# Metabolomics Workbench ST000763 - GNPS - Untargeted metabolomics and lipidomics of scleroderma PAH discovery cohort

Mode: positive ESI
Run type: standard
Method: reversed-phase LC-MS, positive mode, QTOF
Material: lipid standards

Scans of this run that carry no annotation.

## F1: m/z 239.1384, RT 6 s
163.074 100
105.033 36
197.094 32
153.948 24
155.057 12
110.023 10
85.083 6
155.047 4
127.087 4
77.043 3

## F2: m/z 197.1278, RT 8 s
197.125 100
113.035 70
155.079 65
154.977 35
152.930 31
155.995 27
194.905 15
178.909 14
141.090 13
137.905 13

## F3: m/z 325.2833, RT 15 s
208.160 100
280.084 45
180.165 31
308.241 28
88.109 23
226.170 13
264.956 12
256.946 12
280.249 11
238.142 10

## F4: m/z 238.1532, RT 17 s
196.907 100
196.137 81
221.143 71
98.970 66
84.079 47
152.918 40
88.109 21
137.028 20
99.976 17
154.089 17

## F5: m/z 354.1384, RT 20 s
131.028 100
247.106 31
189.067 10
337.097 10
59.049 7
265.115 3
171.057 2
246.051 1

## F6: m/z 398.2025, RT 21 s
398.199 100
131.035 26
363.146 25
338.149 20
320.134 19
115.039 13
231.125 12
247.120 11
321.122 8
326.196 8

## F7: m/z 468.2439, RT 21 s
468.249 100
433.204 67
217.105 41
268.999 40
451.213 32
140.067 24
186.992 21
237.111 21
173.080 20
155.070 19

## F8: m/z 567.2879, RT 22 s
268.997 100
403.058 56
344.983 50
331.074 47
186.996 43
259.089 32
254.986 29
413.076 25
484.940 22
417.030 21

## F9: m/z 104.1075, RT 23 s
104.104 100
60.081 33
58.065 21
59.073 2

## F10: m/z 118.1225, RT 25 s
86.098 100
118.125 69
58.068 14
101.123 11
74.062 6
100.112 6
72.085 4
76.082 3
59.076 2
100.128 1

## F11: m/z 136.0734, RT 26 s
136.075 100
109.013 14
77.040 3
65.037 2

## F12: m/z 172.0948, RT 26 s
59.062 100
172.093 55
109.100 21
137.060 11
114.097 5
113.956 5

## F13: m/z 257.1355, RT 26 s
257.135 100
173.131 22
215.135 11
98.976 10
196.939 6
158.005 5
105.035 4
131.080 4
154.974 4
131.090 3

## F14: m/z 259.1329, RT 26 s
259.135 100
158.012 38
98.976 21
240.906 14
199.048 12
180.979 10
157.973 5
119.080 2

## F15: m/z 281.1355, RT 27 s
160.996 100
158.994 72
98.975 69
202.056 49
100.970 45
161.038 44
119.050 38
220.971 37
239.112 30
135.083 29

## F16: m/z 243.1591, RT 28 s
243.156 100
183.149 24
213.131 19
225.151 13
201.121 13
182.971 9
142.089 8
138.970 8
207.132 6
100.983 2

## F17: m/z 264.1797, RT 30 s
247.152 100
131.071 46
73.031 31
102.968 26
264.182 19
163.025 19
113.060 18
189.110 17
59.050 16
143.996 15

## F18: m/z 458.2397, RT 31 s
458.235 100
413.182 60
397.963 12
105.071 11
293.122 6
353.973 3
256.956 2
72.085 2
121.072 2

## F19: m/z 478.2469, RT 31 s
478.254 100
387.176 47
460.231 24
357.948 21
410.158 14
74.063 12
92.068 12
357.914 10
355.958 8
88.117 6

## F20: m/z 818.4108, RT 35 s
415.212 100
432.238 52
818.412 28
387.180 27
404.207 13
119.086 11
281.138 6
135.081 3
267.121 2
105.070 2

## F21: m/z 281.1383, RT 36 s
119.049 100
160.996 78
135.081 71
158.999 62
69.037 56
98.979 49
160.035 29
107.089 28
221.053 27
180.072 24

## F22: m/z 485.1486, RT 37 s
485.147 100
425.127 18
124.993 17
448.815 8
440.935 8
318.888 7
185.012 7
424.990 6
362.942 6
360.855 6

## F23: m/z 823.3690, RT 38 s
437.192 100
823.361 32
409.162 28

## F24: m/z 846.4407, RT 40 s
415.211 100
432.238 43
846.441 29
119.086 9
281.138 6
135.080 2
295.115 2
397.201 2

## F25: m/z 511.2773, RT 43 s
97.077 100
511.280 90
432.912 68
451.220 15
372.878 14
59.064 5
414.961 5
390.910 5
372.893 5
246.955 4

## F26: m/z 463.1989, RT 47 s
463.201 100
59.063 19
314.880 12
446.118 7
400.899 6
194.926 5
417.219 5
402.889 5
402.929 5
298.956 4

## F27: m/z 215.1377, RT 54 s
113.951 100
154.979 74
174.011 14
131.962 13
69.963 9
71.941 7
123.080 6
196.942 5
154.933 5
112.923 4

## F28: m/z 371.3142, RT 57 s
59.063 100
326.278 28
129.056 9
101.063 4

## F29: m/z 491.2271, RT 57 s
491.232 100
59.061 20
310.868 11
59.070 5

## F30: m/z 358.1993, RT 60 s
341.095 100
256.966 48
358.203 19
313.141 10
196.920 5
317.028 5
229.039 5
228.092 4
167.084 4
149.019 3

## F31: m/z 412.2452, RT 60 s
412.249 100
100.114 54
83.088 14
325.291 11
395.192 7
88.118 6
55.056 3
247.928 2

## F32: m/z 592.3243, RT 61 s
88.113 100
326.245 15
74.102 14
88.076 4

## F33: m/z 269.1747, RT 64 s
98.984 100
100.989 99
269.176 58
213.115 31
157.048 22
212.108 11
156.052 11
80.976 8
155.051 6
99.989 6

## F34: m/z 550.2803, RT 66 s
267.172 100
533.332 58
211.109 23
155.045 15
550.276 10
429.925 10
98.985 10
505.226 10
399.187 9
533.252 9

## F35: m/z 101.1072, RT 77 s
101.110 100
59.064 32
56.061 15
84.092 10
60.048 7
55.059 7
82.995 2
83.001 1

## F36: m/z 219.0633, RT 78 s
98.976 100
159.032 30
158.995 23
54.991 5
157.054 2
71.960 1

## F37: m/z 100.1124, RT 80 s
55.058 100
100.115 89
83.088 72
53.042 4
58.074 3
53.061 1

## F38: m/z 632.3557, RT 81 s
632.357 100
572.233 29
143.152 7

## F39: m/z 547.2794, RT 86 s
547.281 100
530.369 12
59.062 12
530.261 5
119.085 5
486.993 2
530.400 2
291.229 2

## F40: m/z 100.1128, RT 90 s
55.057 100
100.115 91
83.087 85
53.042 5
55.077 3

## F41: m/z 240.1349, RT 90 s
180.977 100
127.085 98
240.136 71
85.043 28
198.087 21
157.977 19
198.989 13
158.009 11
223.152 9
198.954 9

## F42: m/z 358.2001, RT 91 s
341.092 100
256.963 67
358.199 11
229.039 8
317.021 8
265.058 6
149.021 5
297.956 5
152.056 5
98.975 4

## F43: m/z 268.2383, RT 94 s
268.237 100
143.153 75
251.183 54
98.985 27
152.107 27
226.142 25
209.168 24
84.082 24
149.023 24
126.093 23

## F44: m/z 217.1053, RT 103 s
217.106 100
98.975 60
175.983 16
158.010 14
111.046 8
157.013 8
83.050 7
155.067 3

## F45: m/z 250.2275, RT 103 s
250.229 100
208.180 47
166.132 35
124.087 25
166.153 4
100.112 3
215.131 3
123.076 3
107.065 2
167.124 2

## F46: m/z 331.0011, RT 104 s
331.000 100
98.985 79
314.149 49
176.991 48
254.993 38
150.029 37
174.992 33
252.999 22
271.937 17
149.017 17

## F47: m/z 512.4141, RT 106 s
184.073 100
185.076 48
186.077 33
512.414 26
327.202 12
494.352 12
125.000 5
495.390 4
86.097 3
327.291 3

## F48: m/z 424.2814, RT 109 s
407.255 100
424.282 49
155.009 44
407.341 28
239.149 17
253.253 12
133.084 6
109.099 4
71.094 3
57.074 3

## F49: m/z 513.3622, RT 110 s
513.365 100
184.074 19
186.077 19
185.075 12
495.348 7
187.081 4
327.210 4
187.092 3
59.067 1
86.099 1

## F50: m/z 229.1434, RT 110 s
127.953 100
168.983 48
95.965 32
113.953 9
96.093 6
129.982 5
83.088 4

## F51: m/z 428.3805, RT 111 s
428.381 100
411.307 58
88.114 50
59.063 44
271.156 38
100.113 33
102.130 23
383.336 11
286.210 10
419.102 9

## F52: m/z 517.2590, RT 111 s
517.265 100
119.086 87
374.940 31
466.052 14
458.303 13
456.942 10
455.233 10
133.064 7
328.287 6

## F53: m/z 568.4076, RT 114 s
510.356 100
184.073 14
568.409 13
492.345 8
104.108 3

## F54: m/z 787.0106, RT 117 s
532.336 100
473.264 26
787.009 21
104.108 2

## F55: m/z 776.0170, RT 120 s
532.338 100
510.356 75
776.013 52
473.265 19
492.342 8
184.073 6
104.108 4
533.338 3
524.365 2
613.462 2

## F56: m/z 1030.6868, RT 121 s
1030.686 100
1019.702 10
510.357 5
532.336 3
776.013 1
1027.391 1
524.374 1
104.108 1
492.342 1

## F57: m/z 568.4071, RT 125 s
510.354 100
184.073 20
568.407 12
492.344 6
104.108 2

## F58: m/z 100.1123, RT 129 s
55.058 100
100.115 93
83.088 75
53.045 5
58.069 3
53.004 1

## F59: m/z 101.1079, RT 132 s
101.110 100
59.064 51
56.061 12
84.090 11
60.047 6
55.058 6
86.081 1

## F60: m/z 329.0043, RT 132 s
329.006 100
98.986 93
174.995 39
252.991 32
176.987 27
251.001 14
253.021 4

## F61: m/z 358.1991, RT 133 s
341.095 100
256.964 42
358.196 25
229.041 8
215.035 6
196.921 6
152.060 4
205.081 4
297.994 3
313.152 2

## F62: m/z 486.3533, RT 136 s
486.357 100
88.113 76
260.013 19
100.115 15
365.998 14
426.064 10

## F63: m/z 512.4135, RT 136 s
512.408 100
184.072 30
185.078 29
494.344 22
327.196 19
495.387 14
327.211 11
133.089 10
89.066 8
186.072 8

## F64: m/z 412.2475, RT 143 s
412.247 100
100.114 80
376.321 15
325.286 12
291.927 9
83.088 8
88.114 8
354.335 7
351.995 4
273.925 4

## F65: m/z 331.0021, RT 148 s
98.986 100
314.151 69
331.006 58
91.057 49
176.994 45
149.021 42
174.991 38
252.990 30
255.001 24
205.088 21

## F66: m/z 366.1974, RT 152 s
279.095 100
88.113 27
366.196 22
201.044 13
181.058 6
244.914 5
223.108 5
265.127 5
263.022 3
349.276 3

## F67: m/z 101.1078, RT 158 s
101.109 100
59.063 36
56.063 18
55.058 17
84.092 15
60.050 4

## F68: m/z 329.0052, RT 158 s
98.985 100
174.992 56
329.003 54
176.988 24
292.833 21
253.013 10
250.992 10

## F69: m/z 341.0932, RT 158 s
341.091 100
214.959 46
158.906 22
166.073 9
160.991 9
152.063 9
98.972 3

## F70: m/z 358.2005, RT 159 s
341.093 100
256.965 37
358.205 27
229.044 7
152.056 6
205.085 4
341.124 4
91.056 3

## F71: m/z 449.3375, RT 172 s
449.332 100
59.063 49
366.233 4
84.082 1

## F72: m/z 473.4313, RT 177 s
88.114 100
473.429 82
413.268 18
88.080 11
390.164 6
59.063 3
390.205 3
208.173 2
205.099 2
293.181 1

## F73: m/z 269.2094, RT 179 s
269.213 100
186.994 34
104.993 26
252.167 22
251.155 22
224.093 22
153.100 21
143.152 18
252.136 18
126.020 17

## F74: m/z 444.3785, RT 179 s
444.379 100
59.063 30
399.250 12
323.962 3
315.174 2
427.318 2
384.015 2
315.191 1
235.976 1
409.250 1

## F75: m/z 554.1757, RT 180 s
371.101 100
355.073 76
266.997 37
554.173 32
223.063 29
281.053 22
207.038 15
537.159 12
297.072 11
447.875 4

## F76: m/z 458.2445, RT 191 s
458.241 100
324.186 96
327.284 56
440.245 36
398.229 31
205.998 28
145.976 11
346.940 10
169.974 8
398.207 8

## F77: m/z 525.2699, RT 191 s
465.250 100
525.271 32
391.214 17
391.229 5
213.004 4
367.277 3
443.250 3
420.990 3
180.986 3

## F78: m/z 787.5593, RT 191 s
443.264 100
787.558 69
727.538 25
309.209 19
383.247 9
401.257 5
653.513 4
635.487 4
475.301 3
653.490 2

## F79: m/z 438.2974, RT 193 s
421.271 100
169.026 79
438.299 24
113.000 15
253.254 1

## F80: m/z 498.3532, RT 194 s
372.969 100
327.292 71
498.361 47
399.249 40
344.944 23
403.012 17
385.016 11
463.123 11
435.297 11
316.909 8

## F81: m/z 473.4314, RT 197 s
413.265 100
88.113 77
473.438 74
414.271 10
88.074 2
59.064 2
102.132 1
83.057 1

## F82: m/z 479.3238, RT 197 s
479.326 100
88.114 28
59.063 26
89.118 6
358.955 2
358.974 1

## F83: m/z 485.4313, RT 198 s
444.257 100
485.436 87
100.114 50
365.002 13
443.242 9
427.274 9

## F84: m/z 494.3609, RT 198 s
494.355 100
74.097 56
434.202 21
237.075 12
102.124 8
341.012 5

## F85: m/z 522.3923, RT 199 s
522.388 100
102.128 66
101.110 22
132.143 9
60.084 5
372.958 4
83.090 3
445.138 2

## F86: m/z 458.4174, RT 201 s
88.114 100
458.424 59
324.188 41
441.309 29
398.288 24
398.257 14
360.962 13
345.928 13
324.236 13
88.075 10

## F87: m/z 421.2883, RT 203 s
169.025 100
256.998 61
300.990 24
113.001 23
338.968 13
326.046 11
361.052 10
240.985 9
198.961 9
275.015 8

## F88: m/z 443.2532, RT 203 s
443.252 100
339.008 27
309.218 12
256.998 12
322.963 8
382.991 8
172.979 5
198.960 4
236.939 4
322.949 3

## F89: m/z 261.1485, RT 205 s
98.976 100
99.979 34
160.035 30
140.002 29
158.995 26
141.004 25
201.065 25
159.035 24
160.000 18
201.026 14

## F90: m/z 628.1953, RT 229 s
371.101 100
355.070 97
628.194 59
445.120 26
223.064 25
266.997 21
281.052 20
341.017 20
429.086 15
593.156 8

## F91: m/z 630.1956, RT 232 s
630.195 100
373.098 83
357.068 79
371.099 44
355.070 42
372.102 33
447.120 30
356.072 29
223.063 23
431.084 20

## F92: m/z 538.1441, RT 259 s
281.050 100
223.063 98
521.119 63
207.032 60
538.146 33
299.061 13
297.079 9
191.003 6
503.118 5
265.017 4

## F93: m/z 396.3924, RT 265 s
59.063 100
396.395 77
379.243 6
379.300 4
361.345 3
169.906 2
88.114 2
351.356 2
338.341 2
336.010 2

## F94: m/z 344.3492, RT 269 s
327.079 100
344.350 41
327.010 23
98.986 14
251.001 13
174.992 11
327.204 10
215.023 7
251.046 5
152.062 5

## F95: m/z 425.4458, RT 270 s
88.114 100
408.334 15
425.448 15
327.292 11
407.270 10
88.077 10
155.009 5
240.157 5
326.286 4
407.242 4

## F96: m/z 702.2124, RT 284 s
702.213 100
355.070 58
371.101 52
429.089 39
445.120 39
341.018 26
281.051 17
223.063 13
667.176 12
267.000 11

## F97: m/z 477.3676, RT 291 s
477.371 100
59.064 43
460.272 11
460.290 6
390.275 4
372.937 4
312.993 4
313.033 4
352.246 3
310.915 3

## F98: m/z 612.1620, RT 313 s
281.051 100
355.070 73
612.163 71
297.082 51
223.063 24
595.137 22
207.032 15
299.060 8
266.999 7
373.080 6

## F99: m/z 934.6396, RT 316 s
934.639 100
749.427 21
693.360 13
527.301 11
731.412 8
637.300 8
805.485 6
581.235 6
471.240 6
675.352 5

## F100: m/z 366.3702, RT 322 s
279.093 100
88.113 41
366.370 35
201.045 8
331.258 6
349.344 5
282.182 4
149.131 2
127.087 2
223.079 2

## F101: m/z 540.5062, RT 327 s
540.511 100
59.062 25
464.446 7
264.260 5
327.204 4
523.300 2
480.251 2
87.047 1
133.095 1

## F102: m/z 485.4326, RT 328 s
485.430 100
59.064 42
316.158 6
88.107 2
88.115 2

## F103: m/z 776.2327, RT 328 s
776.232 100
355.070 38
371.101 37
445.121 22
429.088 19
741.196 15
503.109 15
341.018 15
281.051 15
223.063 5

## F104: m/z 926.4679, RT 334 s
926.466 100
494.159 14
358.168 14
764.415 10
327.287 5
340.147 4
684.434 3
802.674 3
684.466 3
744.587 2

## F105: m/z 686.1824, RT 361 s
686.183 100
355.070 89
371.102 66
281.051 24
429.087 12
266.998 12
223.064 11
297.082 9
373.082 5
341.018 4

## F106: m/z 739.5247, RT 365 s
680.500 100
556.507 66
59.063 2

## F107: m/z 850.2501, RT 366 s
850.252 100
355.071 41
371.102 30
429.090 17
445.120 17
815.211 13
341.019 13
281.050 11
503.110 6
266.999 5

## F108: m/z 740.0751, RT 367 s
680.497 100
556.506 60
681.500 25
740.070 17
557.511 11
516.512 3
534.520 2
146.979 1

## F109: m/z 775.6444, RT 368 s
717.589 100
184.073 23
775.640 14
699.578 1

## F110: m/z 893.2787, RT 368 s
893.284 100
833.513 12
740.605 8
59.064 7
739.578 5
741.561 3
736.558 3
737.056 3
737.075 3

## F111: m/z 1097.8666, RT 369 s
739.567 100
1097.860 56
680.496 18
556.503 5

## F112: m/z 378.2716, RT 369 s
378.276 100
369.269 37
257.973 29
162.948 23
264.266 22
256.968 20
222.021 15
279.096 12
256.953 7
184.079 2

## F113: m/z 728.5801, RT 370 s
717.592 100
728.578 36
680.497 31
184.074 28
556.505 20
699.021 3
516.535 2
717.534 2
695.539 2
718.568 1

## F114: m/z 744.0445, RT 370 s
744.049 100
516.517 18
534.522 11
477.296 4
468.295 3
360.977 1

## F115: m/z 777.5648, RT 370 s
719.593 100
718.590 18
184.075 16
777.572 6
185.077 6
747.548 5
739.568 4
186.079 2
680.492 2
556.503 2

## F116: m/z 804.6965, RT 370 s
717.591 100
184.074 21
804.703 5
534.233 2
717.467 2
533.235 2
699.581 2
717.536 1
413.272 1
414.264 1

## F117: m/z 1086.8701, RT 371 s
717.590 100
1086.872 67
739.573 67
184.074 10
680.503 7
739.605 4
556.506 4
534.529 2
900.683 2
680.469 2

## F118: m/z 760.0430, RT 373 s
760.040 100
579.535 63
716.521 6
715.457 4
184.072 3
581.395 3
534.528 3
516.514 2
717.578 2
445.195 1
